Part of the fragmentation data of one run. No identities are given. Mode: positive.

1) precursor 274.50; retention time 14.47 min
81.069  4, 149.022  100, 150.026  14, 205.085  6, 237.148  7, 241.180  6, 256.299  8, 270.280  4

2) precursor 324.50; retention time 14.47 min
95.085  8, 113.059  28, 123.116  7, 147.118  7, 163.037  13, 165.163  11, 189.166  11, 261.219  6, 279.228  100, 280.233  24, 285.188  15, 295.228  7, 297.244  16, 303.227  10, 314.340  16, 318.291  7, 320.297  7, 321.276  9

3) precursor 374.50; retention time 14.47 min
105.069  100, 106.074  10, 119.049  4, 121.065  18

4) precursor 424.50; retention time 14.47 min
105.068  97, 106.071  14, 121.063  100, 122.067  15, 129.054  17, 147.064  25, 267.121  38, 268.127  12, 281.101  9, 339.268  16, 387.178  58, 388.181  52, 389.184  16, 404.204  11, 409.161  68, 410.165  19, 414.298  68, 415.301  19

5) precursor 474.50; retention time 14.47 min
215.180  5, 321.257  10, 339.270  20, 340.275  7, 341.017  6, 414.301  100, 415.306  55, 416.308  14, 432.315  24, 433.315  12, 445.122  5, 450.324  22, 451.328  11, 456.330  7, 472.305  30

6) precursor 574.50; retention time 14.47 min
180.099  79, 301.150  35, 303.167  100, 365.314  30, 446.167  31, 464.272  33, 468.245  29, 470.260  22, 526.229  31, 546.179  27, 555.268  25, 557.317  62, 558.424  45, 559.281  30, 559.343  32, 569.172  40, 569.281  35, 571.297  36

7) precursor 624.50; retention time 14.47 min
299.138  41, 355.070  70, 356.072  23, 365.321  36, 383.328  58, 399.325  54, 541.364  21, 559.363  27, 601.306  26, 602.151  66, 603.159  26, 603.308  21, 610.184  100, 611.170  47, 612.180  48, 613.305  41, 613.389  23, 615.304  49

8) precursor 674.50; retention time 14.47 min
165.164  14, 189.164  9, 207.176  10, 285.190  40, 286.191  9, 302.216  100, 303.219  22, 329.149  12, 409.165  12, 425.133  15, 631.250  11, 651.349  51, 652.355  20, 653.347  14, 655.293  9, 656.283  9, 663.276  22, 664.278  11

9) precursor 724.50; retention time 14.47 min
409.163  95, 425.137  100, 426.132  28, 495.120  26, 701.231  38, 703.330  45, 705.340  29, 715.227  22, 715.323  20, 716.187  22, 716.306  29, 717.210  92, 717.342  28, 718.210  47, 719.210  28, 719.355  20, 720.270  20, 721.369  32

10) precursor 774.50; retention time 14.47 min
120.081  5, 387.180  27, 388.181  8, 404.206  18, 405.205  5, 409.160  100, 410.165  29, 411.162  6

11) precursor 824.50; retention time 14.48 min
425.131  100, 426.139  37, 427.136  21

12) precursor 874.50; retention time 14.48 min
86.095  11, 120.079  24, 136.072  14, 159.090  10, 387.179  12, 404.207  12, 409.161  40, 416.208  22, 425.133  100, 426.134  27, 427.139  12, 450.317  21, 488.271  11, 702.344  14, 854.517  10, 858.474  12, 859.462  15, 862.429  12

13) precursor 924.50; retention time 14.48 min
86.095  22, 120.079  61, 136.075  47, 147.076  27, 248.122  35, 288.155  27, 398.199  24, 416.213  100, 417.219  22, 425.140  19, 488.276  41, 556.268  25, 684.339  19, 702.341  47, 815.423  28, 909.479  27, 919.971  24, 921.627  22

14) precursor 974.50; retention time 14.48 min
120.079  48, 136.075  39, 147.075  23, 248.121  35, 288.153  34, 398.200  34, 416.212  100, 417.213  29, 556.261  23, 645.316  22, 684.330  21, 702.333  45, 703.339  25, 968.642  27, 970.662  26, 970.821  20, 970.981  39, 972.237  28

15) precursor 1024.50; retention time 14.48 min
120.079  30, 136.074  22, 147.076  18, 248.124  33, 288.154  29, 398.198  22, 416.213  100, 417.211  26, 544.269  18, 556.268  18, 684.319  16, 702.337  47, 703.339  20, 815.413  19, 1006.757  15, 1017.992  14, 1019.499  15, 1020.497  19

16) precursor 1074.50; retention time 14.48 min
120.079  18, 136.073  16, 147.075  18, 248.123  27, 270.141  14, 288.154  34, 398.198  20, 416.210  100, 417.212  29, 544.261  14, 556.270  18, 684.321  14, 702.337  54, 703.342  18, 815.414  17, 944.461  17

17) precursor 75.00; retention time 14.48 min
50.016  5, 51.024  6, 53.003  18, 53.039  5, 56.050  7, 59.050  100, 61.032  13, 69.043  19, 70.065  10, 73.066  5

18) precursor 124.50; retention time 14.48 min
58.064  49, 59.049  60, 59.072  33, 65.038  27, 67.052  20, 72.079  28, 73.063  18, 77.039  28, 79.053  36, 91.052  39, 93.072  16, 105.069  23, 108.077  19, 109.069  31, 117.062  23, 118.086  100, 121.026  39, 122.097  21

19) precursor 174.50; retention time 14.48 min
59.052  22, 73.066  31, 93.070  27, 103.057  20, 105.069  22, 107.086  26, 117.068  38, 133.069  26, 135.044  41, 135.113  27, 145.100  19, 149.024  63, 151.070  40, 158.155  100, 162.113  23, 163.039  25, 165.083  23, 167.110  21

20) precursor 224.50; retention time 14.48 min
79.054  23, 95.084  33, 117.057  27, 129.067  23, 135.079  26, 141.000  27, 144.080  20, 149.022  100, 151.075  40, 159.064  33, 165.056  23, 165.092  20, 175.147  24, 193.088  25, 195.138  55, 205.159  78, 206.163  25, 220.182  22

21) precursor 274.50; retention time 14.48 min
81.070  4, 121.063  7, 149.021  100, 150.025  14, 171.136  4, 193.123  5, 201.046  7, 205.083  10, 237.148  6, 256.300  8, 270.280  5

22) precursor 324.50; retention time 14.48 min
67.053  8, 69.069  8, 81.068  9, 93.068  9, 95.083  8, 109.100  10, 113.059  35, 133.101  9, 163.034  9, 165.162  11, 175.144  8, 243.209  7, 277.212  10, 279.228  100, 280.231  28, 285.187  18, 297.240  13, 314.340  24

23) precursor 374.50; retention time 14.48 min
105.070  100, 106.074  12, 113.061  5, 121.065  20, 129.055  5, 147.066  5, 149.024  8, 267.123  4

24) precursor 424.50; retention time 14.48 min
69.033  8, 105.069  86, 106.073  12, 121.064  100, 122.067  10, 129.054  15, 147.065  20, 267.122  30, 268.125  9, 339.267  10, 387.179  46, 388.183  32, 389.187  10, 404.207  8, 409.161  52, 410.165  18, 414.298  54, 415.305  15

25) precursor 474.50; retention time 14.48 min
215.180  5, 321.257  13, 339.268  21, 340.271  7, 341.018  7, 414.301  100, 415.306  53, 416.306  13, 429.087  5, 432.314  23, 433.315  12, 445.125  6, 450.323  20, 451.323  10, 454.285  5, 456.332  7, 464.283  6, 472.302  44

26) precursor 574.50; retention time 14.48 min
180.101  66, 301.155  42, 303.170  100, 304.175  19, 464.283  27, 468.248  26, 470.258  23, 526.232  18, 553.253  23, 555.271  18, 556.364  18, 557.302  37, 558.422  28, 559.283  23, 567.295  17, 569.181  28, 569.312  18, 571.279  24

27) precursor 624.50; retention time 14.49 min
299.139  56, 355.069  69, 356.073  30, 365.322  40, 383.328  46, 399.327  56, 601.290  30, 602.144  70, 604.165  29, 610.178  100, 611.190  57, 611.312  30, 612.184  52, 613.299  56, 615.304  68, 617.246  43, 617.329  34, 619.343  32

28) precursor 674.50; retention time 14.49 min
165.164  13, 207.173  12, 285.187  44, 302.216  100, 303.217  24, 329.150  14, 409.161  13, 425.130  11, 429.091  11, 475.322  11, 651.347  60, 652.354  23, 653.351  23, 655.283  12, 656.267  12, 657.230  11, 661.242  17, 663.270  20

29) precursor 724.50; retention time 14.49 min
409.160  80, 410.164  24, 425.132  63, 701.211  30, 701.336  21, 702.224  19, 702.335  26, 703.205  19, 703.315  31, 704.353  29, 705.340  29, 715.319  31, 717.215  100, 717.341  27, 718.211  45, 719.216  30, 719.359  21, 720.296  28

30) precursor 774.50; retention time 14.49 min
387.178  39, 388.178  12, 404.206  24, 405.209  7, 409.159  100, 410.165  93, 411.164  6

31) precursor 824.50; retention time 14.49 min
425.134  100, 426.140  38, 427.136  30

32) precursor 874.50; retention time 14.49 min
86.096  20, 120.080  63, 136.075  41, 147.077  19, 248.125  23, 398.198  25, 409.161  54, 410.167  22, 414.298  21, 416.213  79, 417.217  18, 425.135  100, 426.132  18, 556.281  18, 574.275  17, 702.348  27, 858.468  23, 859.482  18

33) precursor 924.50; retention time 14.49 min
120.081  72, 136.076  50, 147.076  27, 248.123  44, 288.157  28, 398.201  37, 416.211  100, 417.217  28, 488.272  47, 574.283  24, 684.335  30, 702.339  73, 703.337  27, 815.422  31, 913.205  27, 913.452  28, 915.381  24, 921.607  23

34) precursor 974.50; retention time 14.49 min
120.081  37, 136.075  30, 147.075  27, 248.123  34, 288.154  28, 398.200  23, 416.212  100, 417.214  23, 544.266  19, 556.267  21, 574.279  19, 702.338  52, 815.406  25, 966.289  22, 968.696  33, 969.045  20, 970.930  40, 972.928  17

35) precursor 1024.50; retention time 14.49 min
120.079  25, 136.075  24, 147.076  19, 248.122  33, 288.154  29, 398.201  22, 416.213  100, 417.214  22, 544.268  14, 556.263  14, 645.318  22, 684.321  14, 702.340  48, 703.345  20, 815.406  17, 1019.835  13, 1020.413  19, 1020.734  17

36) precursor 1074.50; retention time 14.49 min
120.078  19, 136.074  15, 147.075  20, 248.122  30, 270.141  14, 288.153  36, 398.200  23, 416.212  100, 417.212  29, 556.269  15, 645.320  18, 702.341  53, 703.344  18, 815.419  16, 944.459  20, 1062.348  15

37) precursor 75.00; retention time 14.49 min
53.000  16, 53.038  6, 54.004  6, 58.877  5, 59.048  100, 60.078  8, 61.030  21, 65.038  10, 68.052  6, 69.041  9

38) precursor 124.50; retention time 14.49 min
55.052  13, 56.049  15, 58.064  62, 59.048  39, 59.070  12, 65.036  38, 70.064  22, 72.078  15, 77.037  18, 79.052  15, 81.069  11, 105.067  11, 107.070  20, 108.078  16, 109.011  11, 118.084  100, 121.067  16, 122.084  11

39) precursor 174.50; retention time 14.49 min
73.064  16, 84.957  16, 91.054  20, 107.082  16, 127.053  16, 128.061  18, 133.055  16, 135.100  26, 139.098  22, 149.024  47, 150.022  29, 158.151  100, 159.063  17, 162.113  29, 163.038  26, 163.078  18, 170.099  42, 171.147  18

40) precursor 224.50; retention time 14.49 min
81.070  23, 91.053  21, 93.067  32, 95.084  21, 133.099  22, 141.000  22, 149.020  100, 151.073  35, 155.076  25, 165.091  25, 173.129  20, 175.147  23, 189.105  31, 193.085  50, 195.139  31, 203.120  22, 205.156  77, 207.169  23

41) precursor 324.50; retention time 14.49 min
81.069  9, 95.085  7, 113.060  26, 121.101  9, 163.040  9, 165.163  8, 171.135  7, 189.166  9, 261.226  7, 277.211  7, 279.233  100, 280.236  20, 285.188  9, 297.247  18, 302.222  7, 303.163  7, 314.337  22, 315.343  7

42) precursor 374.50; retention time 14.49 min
105.067  100, 106.071  9, 121.063  15

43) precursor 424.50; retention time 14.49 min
69.032  10, 105.067  100, 106.071  19, 121.063  91, 122.066  10, 129.053  16, 147.064  22, 267.120  35, 281.100  8, 339.265  12, 387.177  58, 388.182  38, 389.186  10, 404.203  9, 409.161  65, 410.165  19, 414.299  62, 415.303  16

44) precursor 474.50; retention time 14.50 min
321.255  10, 339.267  18, 340.268  7, 341.014  9, 414.299  100, 415.303  52, 416.305  12, 429.086  4, 432.308  23, 433.311  12, 445.120  7, 446.117  4, 450.320  26, 451.321  12, 456.329  8, 469.247  6, 472.300  38

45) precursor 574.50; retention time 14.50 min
180.101  81, 301.151  51, 303.170  100, 305.186  21, 365.315  28, 446.169  16, 464.285  18, 468.252  19, 526.238  20, 556.383  24, 557.317  50, 558.406  19, 559.292  26, 562.320  20, 563.337  18, 569.187  23, 571.293  21, 572.304  18

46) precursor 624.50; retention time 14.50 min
299.142  53, 329.128  35, 355.073  59, 356.071  37, 383.331  44, 399.328  48, 559.369  26, 601.298  38, 602.152  100, 607.299  29, 609.340  28, 610.180  98, 611.186  57, 612.188  59, 613.299  53, 615.312  60, 616.318  48, 617.320  43

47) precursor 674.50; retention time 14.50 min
165.165  11, 207.173  10, 285.187  33, 286.192  10, 302.216  100, 303.218  26, 329.150  17, 409.163  16, 425.137  13, 429.094  10, 526.232  9, 651.350  58, 652.355  21, 653.348  20, 655.265  12, 657.240  16, 657.328  8, 659.287  10

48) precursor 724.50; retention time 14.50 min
409.159  99, 410.165  23, 425.132  82, 426.136  27, 526.228  24, 701.218  44, 702.336  37, 703.201  26, 703.326  42, 705.342  28, 706.354  27, 708.406  29, 715.307  29, 717.207  100, 717.346  29, 718.206  39, 719.231  29, 721.341  23

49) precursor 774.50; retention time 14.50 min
387.178  35, 388.180  12, 404.203  18, 405.206  5, 409.161  100, 410.165  30, 411.157  4, 425.134  5

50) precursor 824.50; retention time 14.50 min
425.133  100, 426.140  41, 427.136  19

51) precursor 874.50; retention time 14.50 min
86.096  16, 120.080  38, 136.076  22, 147.078  15, 248.122  16, 409.162  49, 414.305  14, 416.213  50, 417.217  16, 425.135  100, 426.142  26, 450.319  13, 556.274  13, 702.343  20, 816.423  16, 858.478  20, 869.439  13, 871.431  15

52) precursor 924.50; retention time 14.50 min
120.080  56, 136.075  43, 147.076  26, 248.124  37, 398.210  33, 416.212  100, 417.215  34, 488.279  37, 556.274  24, 702.344  50, 703.331  22, 815.427  24, 909.374  29, 912.098  23, 913.279  26, 917.682  23, 919.953  30, 921.023  22

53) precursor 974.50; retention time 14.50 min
120.078  40, 136.074  29, 147.075  23, 248.123  35, 288.152  29, 398.198  28, 416.213  100, 417.215  23, 544.265  18, 556.272  23, 684.317  21, 702.339  70, 703.344  22, 815.426  18, 965.983  21, 966.380  22, 970.747  21, 970.934  25

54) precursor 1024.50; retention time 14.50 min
120.078  30, 136.074  23, 147.074  28, 248.123  36, 270.141  17, 288.154  29, 398.192  25, 416.214  100, 417.215  23, 544.267  18, 645.322  17, 702.336  55, 703.343  18, 815.418  23, 1007.521  16, 1015.556  19, 1022.883  21, 1022.994  16

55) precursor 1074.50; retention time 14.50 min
120.077  19, 136.074  16, 147.074  21, 248.122  28, 288.153  28, 398.202  19, 416.212  100, 417.215  29, 556.271  20, 574.284  18, 645.321  13, 684.331  14, 702.338  46, 703.338  24, 815.424  14, 944.458  18

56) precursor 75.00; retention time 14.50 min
50.015  4, 53.001  18, 53.039  6, 57.029  10, 59.048  100, 60.044  15, 61.037  15, 69.043  5, 70.062  11, 72.078  5

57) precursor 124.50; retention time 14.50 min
51.022  31, 55.054  21, 58.064  97, 59.048  83, 59.072  21, 65.037  50, 72.078  37, 73.064  17, 77.037  39, 91.053  26, 93.058  36, 94.051  23, 109.010  25, 114.088  18, 118.083  100, 119.086  24, 120.080  20, 121.027  39

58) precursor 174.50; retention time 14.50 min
67.052  24, 73.062  20, 84.957  23, 102.091  18, 107.046  18, 117.061  18, 119.089  17, 129.070  24, 133.068  36, 135.039  22, 137.107  17, 149.020  64, 158.152  100, 159.093  17, 162.114  21, 163.037  18, 165.093  30, 170.093  49

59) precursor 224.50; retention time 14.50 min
91.051  22, 93.067  22, 109.101  20, 129.066  24, 135.078  21, 147.076  21, 149.022  100, 151.073  35, 159.065  24, 175.146  25, 177.124  21, 188.098  19, 193.082  36, 195.137  28, 205.156  48, 207.163  23, 217.101  29, 219.174  26

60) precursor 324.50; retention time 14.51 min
81.068  6, 95.084  11, 112.898  6, 113.060  30, 121.103  6, 133.099  6, 151.110  6, 163.039  8, 189.164  7, 207.177  7, 261.225  9, 279.232  100, 280.237  27, 285.197  9, 297.245  19, 314.272  7, 314.343  24, 318.291  6

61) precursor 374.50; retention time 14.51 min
105.069  100, 106.073  8, 121.064  15, 149.024  4, 353.208  4

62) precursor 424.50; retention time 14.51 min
69.032  10, 93.068  8, 105.067  100, 106.071  12, 121.062  86, 129.052  17, 147.063  20, 267.119  33, 268.123  9, 339.266  8, 387.176  55, 388.181  36, 389.184  9, 404.206  9, 409.159  56, 410.161  37, 414.297  45, 415.302  13

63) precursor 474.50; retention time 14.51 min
161.132  5, 215.178  5, 321.256  15, 339.270  17, 340.275  9, 341.017  12, 414.300  100, 415.305  49, 416.306  13, 432.311  24, 433.310  11, 445.122  7, 450.322  23, 451.321  9, 452.322  4, 456.327  6, 469.249  5, 472.301  37

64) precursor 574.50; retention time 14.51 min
180.100  81, 301.153  28, 303.169  100, 304.171  26, 305.181  21, 464.283  16, 468.246  20, 470.264  28, 528.187  21, 546.180  17, 555.270  21, 557.317  23, 558.426  17, 559.245  21, 559.311  22, 565.257  16, 567.306  17, 569.299  25

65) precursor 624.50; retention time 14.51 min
221.082  29, 299.138  51, 329.124  34, 355.064  54, 383.331  23, 399.322  31, 602.153  40, 603.162  23, 610.182  100, 611.186  37, 611.244  28, 612.179  42, 613.301  36, 613.398  23, 614.315  22, 615.308  55, 617.254  26, 617.331  44

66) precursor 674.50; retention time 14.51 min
165.164  13, 285.190  34, 302.213  100, 303.214  17, 329.145  13, 409.160  14, 425.128  20, 526.229  13, 651.346  70, 652.358  32, 653.348  18, 655.289  11, 657.237  12, 657.340  10, 662.263  11, 663.264  20, 664.278  10, 671.221  17

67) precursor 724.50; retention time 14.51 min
409.160  87, 410.164  19, 416.217  13, 425.133  100, 426.134  28, 701.242  13, 702.339  22, 703.196  15, 703.331  20, 705.344  12, 707.433  10, 708.407  12, 710.428  10, 715.310  13, 717.210  33, 717.348  13, 718.213  29, 719.356  11

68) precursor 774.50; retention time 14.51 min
120.081  7, 387.180  26, 388.189  7, 404.203  18, 405.204  6, 409.162  100, 410.167  29, 411.163  4, 416.214  5, 425.137  5, 761.357  4

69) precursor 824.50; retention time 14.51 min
425.136  100, 426.142  37, 427.136  14, 811.306  4

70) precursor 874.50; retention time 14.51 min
86.095  16, 120.079  45, 136.072  33, 248.122  17, 398.199  16, 409.158  64, 410.163  22, 416.213  49, 425.135  100, 426.131  27, 450.315  15, 472.305  16, 702.340  23, 852.423  17, 858.465  20, 859.471  15, 859.569  18, 866.349  19

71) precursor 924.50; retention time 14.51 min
86.095  21, 120.078  53, 136.074  40, 147.074  26, 248.123  28, 288.154  27, 398.191  24, 416.212  100, 488.270  34, 556.270  20, 684.327  19, 702.343  52, 703.344  31, 909.456  21, 915.552  22, 921.309  28, 922.115  22, 922.271  21

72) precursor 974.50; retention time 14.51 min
120.080  48, 136.074  36, 147.075  28, 248.124  39, 270.144  23, 288.156  37, 398.202  32, 416.213  100, 417.210  29, 544.274  20, 556.266  24, 702.338  55, 815.426  24, 968.563  33, 968.816  26, 970.221  29, 971.057  40, 972.063  27

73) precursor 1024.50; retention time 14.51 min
120.079  29, 136.075  24, 147.075  21, 248.123  29, 288.155  27, 398.196  22, 416.212  100, 417.216  28, 556.271  16, 645.318  21, 702.336  42, 703.344  19, 815.422  19, 816.414  17, 944.471  17, 1020.428  20, 1020.613  19, 1022.862  17

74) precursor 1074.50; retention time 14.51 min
120.079  17, 136.074  14, 147.076  21, 248.123  30, 270.143  19, 288.154  34, 398.199  19, 416.212  100, 417.216  29, 556.270  15, 574.274  14, 684.334  13, 702.335  45, 703.341  15, 815.415  14, 944.469  16

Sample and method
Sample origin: Homo sapiens
Acquired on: TripleTOF 5600+
Material: serum
Clinical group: NASH with hepatocellular carcinoma
Method: SWATH positive mode
Title: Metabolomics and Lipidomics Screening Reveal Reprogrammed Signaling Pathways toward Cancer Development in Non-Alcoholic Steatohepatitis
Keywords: NASH, HCC, Cancer, Metabolomics
